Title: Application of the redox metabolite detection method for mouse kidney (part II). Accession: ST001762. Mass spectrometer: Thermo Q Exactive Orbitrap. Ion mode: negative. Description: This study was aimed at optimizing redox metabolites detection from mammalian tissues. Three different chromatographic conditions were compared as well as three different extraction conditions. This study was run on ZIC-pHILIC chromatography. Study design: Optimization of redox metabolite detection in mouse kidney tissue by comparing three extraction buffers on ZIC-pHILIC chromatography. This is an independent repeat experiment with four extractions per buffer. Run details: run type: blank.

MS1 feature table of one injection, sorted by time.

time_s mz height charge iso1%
235 277.108 2.9e5 - -
235 211.097 1.2e5 - -
235 189.040 1.2e5 - -
235 261.113 1.2e5 - -
235 253.118 8.9e4 - -
235 122.025 8.5e4 - -
235 216.096 8.0e4 - -
235 117.036 7.6e4 - -
235 144.067 7.3e4 - -
235 271.082 6.3e4 - -
235 308.048 6.3e4 - -
235 112.017 6.1e4 - -
235 234.607 5.9e4 - -
236 264.160 3.9e5 - -
236 182.964 3.5e5 - -
236 503.206 1.8e5 - -
236 188.056 1.1e5 - -
236 294.179 8.6e4 - -
236 204.088 8.5e4 - -
236 265.616 7.9e4 - -
236 431.031 7.3e4 - -
236 185.579 7.2e4 - -
236 241.072 6.1e4 - -
236 253.086 5.9e4 - -
238 399.181 3.6e5 - -
238 201.113 1.5e5 - -
238 122.967 1.2e5 - -
238 172.142 1.2e5 - -
238 420.170 1.2e5 - -
238 103.004 1.1e5 - -
238 290.029 1.1e5 - -
238 170.046 8.9e4 - -
238 93.019 8.6e4 - -
238 237.091 8.5e4 - -
238 196.061 7.7e4 - -
238 395.390 7.1e4 - -
238 126.056 7.0e4 - -
238 166.111 6.8e4 - -
238 182.988 6.4e4 - -
238 251.103 6.3e4 - -
239 79.957 4.4e5 - -
239 297.047 2.5e5 - -
239 184.961 1.0e5 - -
239 313.129 8.8e4 - -
239 244.985 8.5e4 - -
239 145.087 8.5e4 - -
239 167.071 7.7e4 - -
239 346.166 7.4e4 - -
239 111.009 7.2e4 - -
239 281.123 6.6e4 - -
239 372.167 6.1e4 - -
239 409.174 6.0e4 - -
241 169.087 2.6e5 - -
241 167.051 1.5e5 - -
241 241.144 1.3e5 - -
241 254.103 1.0e5 - -
241 302.607 5.9e4 - -
241 527.227 5.9e4 - -
241 280.207 5.7e4 - -
242 312.145 2.2e5 - -
242 319.140 1.3e5 - -
242 255.087 1.1e5 - -
242 326.125 1.1e5 - -
242 207.050 1.0e5 - -
242 299.114 7.9e4 - -
242 275.128 7.6e4 - -
242 199.000 7.6e4 - -
242 141.075 7.0e4 - -
242 283.119 6.7e4 - -
242 283.256 6.0e4 - -
242 224.013 6.0e4 - -
242 221.182 5.8e4 - -
244 239.060 2.3e5 - -
244 96.970 2.3e5 - -
244 408.170 2.0e5 - -
244 155.071 1.7e5 - -
244 111.045 1.3e5 - -
244 74.991 1.2e5 - -
244 151.076 1.0e5 - -
244 116.072 8.7e4 - -
244 422.171 7.7e4 - -
244 93.019 7.6e4 - -
244 225.124 7.3e4 - -
244 352.143 7.2e4 - -
244 234.158 6.9e4 - -
244 178.095 6.8e4 - -
244 238.108 6.1e4 - -
244 397.198 6.0e4 - -
244 239.093 5.8e4 - -
245 192.587 2.5e5 - -
245 131.035 1.6e5 - -
245 280.621 1.6e5 - -
245 614.248 7.1e4 - -
245 172.098 6.7e4 - -
245 380.141 6.3e4 - -
245 268.071 6.2e4 - -
245 227.129 6.2e4 - -
245 227.112 6.1e4 - -
245 270.134 6.1e4 - -
245 237.611 6.1e4 - -
